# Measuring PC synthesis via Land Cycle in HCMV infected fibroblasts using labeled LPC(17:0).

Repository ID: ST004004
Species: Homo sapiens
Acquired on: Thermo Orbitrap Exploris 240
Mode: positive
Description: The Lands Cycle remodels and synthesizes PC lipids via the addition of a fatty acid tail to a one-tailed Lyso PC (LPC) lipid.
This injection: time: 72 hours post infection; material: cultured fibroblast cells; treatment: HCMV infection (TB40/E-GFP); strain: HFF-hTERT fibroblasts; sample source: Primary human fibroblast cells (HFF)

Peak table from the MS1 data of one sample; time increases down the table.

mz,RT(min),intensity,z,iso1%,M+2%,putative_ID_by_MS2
356.2796,1.62,2.1e6,1,22,3,C20H38NO4+
210.1100,1.62,1.4e6,-,-,-,
327.1415,1.92,4.8e6,-,-,-,
309.1310,1.92,1.8e6,1,16,-,
249.1825,2.18,2.8e6,1,16,1,
209.1899,2.20,6.4e6,1,16,-,C14H25O+
361.2222,3.17,1.3e6,1,19,-,
329.1595,4.04,1.3e6,1,18,-,
504.3531,4.04,1.2e6,-,-,-,
425.2146,4.06,2.5e6,-,-,-,
403.2327,4.10,4.6e6,1,23,3,
228.2322,4.44,1.1e6,1,16,-,
315.1743,4.48,1.5e6,1,23,-,
646.3797,4.48,1.5e6,1,33,9,
365.1935,4.58,1.4e6,1,20,-,
496.3397,4.59,3.9e6,1,28,-,LPC 16:0; C24H50NO7P [M+H]+
343.2115,4.59,3.5e6,1,21,-,
269.1383,4.59,1.6e6,1,16,-,C14H21O5+
358.3680,4.66,2.1e6,1,27,3,
444.3320,4.66,1.1e6,1,33,-,
522.3553,4.67,2.5e6,1,27,7,LPC 18:1; C26H52NO7P [M+H]+
275.2580,4.67,1.5e6,1,16,-,
269.0995,4.68,2.3e6,1,23,6,
629.3531,4.80,5.9e6,1,36,9,
555.2798,4.80,1.1e6,1,32,7,C28H43O11+
651.3351,4.81,1.1e6,1,39,11,
650.4392,4.88,1.3e6,1,44,-,
676.4548,5.00,1.1e6,1,39,-,
256.2633,5.08,3.7e7,1,18,1,
374.3629,5.08,1.8e6,1,23,3,
524.3709,5.14,4.1e6,1,29,6,LPC 18:0; C26H54NO7P [M+H]+
482.3241,5.15,1.1e6,1,28,6,
353.2662,5.19,5.8e6,1,19,3,
313.2737,5.19,4.8e6,1,20,-,
331.2843,5.19,3.5e6,1,21,3,
282.2791,5.21,3.2e6,1,19,-,C18H36NO+
270.2791,5.25,2.9e6,-,-,-,
284.2946,5.58,4.4e7,1,20,2,
306.2767,5.59,1.0e6,1,21,-,
407.2937,5.64,1.1e6,1,28,-,
381.2976,5.65,1.5e7,1,24,3,
341.3050,5.65,1.5e7,1,24,2,
359.3156,5.65,1.5e7,1,23,3,
376.3422,5.65,3.2e6,1,25,-,
739.6056,5.65,2.5e6,1,45,15,
460.4361,5.65,1.1e6,1,26,-,
611.3425,5.66,2.4e6,1,37,11,C32H51O11+
402.3383,5.66,1.5e6,1,28,-,
685.4156,5.67,1.4e7,1,39,9,
702.4421,5.67,1.6e6,1,47,12,
786.5362,5.68,2.8e6,1,52,13,
772.5207,5.68,1.2e6,1,51,19,
436.3421,5.90,1.5e6,1,34,-,
722.5296,5.90,1.1e6,-,-,-,
279.1590,5.91,1.7e6,1,18,-,
391.2844,5.92,2.6e7,1,27,4,
413.2662,5.92,4.2e6,1,26,-,
478.3890,5.92,2.1e6,1,33,6,
492.4047,5.93,9.8e6,1,32,-,
371.3156,5.93,1.1e6,1,23,-,
450.3578,5.93,1.1e6,-,-,-,
1378.7815,5.95,1.0e6,1,65,25,
1153.7198,6.01,4.3e6,1,70,27,
1175.7015,6.01,2.5e6,1,71,25,
312.3261,6.02,1.1e6,1,25,-,
619.4906,6.06,3.0e6,-,-,-,
321.3152,6.07,1.3e6,1,23,-,C22H41O+
338.3417,6.08,3.9e7,1,25,3,C22H44NO+
360.3237,6.08,2.1e6,1,26,-,
675.6760,6.08,1.6e6,1,46,13,C44H87N2O2+
439.4621,6.09,2.0e6,1,34,-,
591.4594,6.10,3.6e6,-,-,-,C34H64NaO6+
776.5800,6.11,2.7e6,1,43,17,
563.4281,6.12,2.8e6,1,39,-,
535.3967,6.12,1.3e6,-,-,-,
620.4940,6.12,1.2e6,-,-,-,
676.4911,6.17,2.3e6,1,40,9,
592.4628,6.21,1.2e6,1,26,-,
1249.7391,6.22,1.3e6,1,73,32,
1227.7573,6.22,1.2e6,1,61,33,
838.5594,6.26,1.9e6,1,62,17,C46H80NO10P [M+H]+
843.5151,6.26,1.2e6,1,49,15,C46H77O10P [M+Na]+
419.3156,6.27,1.3e6,1,31,-,
852.5597,6.33,2.6e6,1,50,19,
857.5151,6.34,1.5e6,1,53,-,C43H79O13P [M+Na]+
575.5033,6.34,1.3e6,1,34,-,
675.5435,6.35,9.4e6,1,45,10,
702.5071,6.35,2.1e6,-,-,-,
1024.6776,6.38,4.9e6,1,49,18,
1046.6596,6.38,2.5e6,1,56,24,
876.5596,6.38,1.5e6,1,51,-,
690.5067,6.39,1.3e6,1,50,-,
678.5067,6.43,3.8e7,1,42,9,C36H73NO8P+
700.4888,6.43,1.7e6,1,34,-,PC 28:0; C36H72NO8P [M+Na]+
902.5752,6.47,4.3e6,1,59,18,
907.5306,6.47,1.8e6,1,53,19,C47H81O13P [M+Na]+
701.5590,6.48,8.3e6,1,48,9,C39H78N2O6P+
797.5304,6.50,2.0e6,1,49,15,C42H79NaO10P+
775.5477,6.50,1.3e6,1,51,13,
792.5750,6.51,3.0e6,1,48,13,C42H83NO10P+
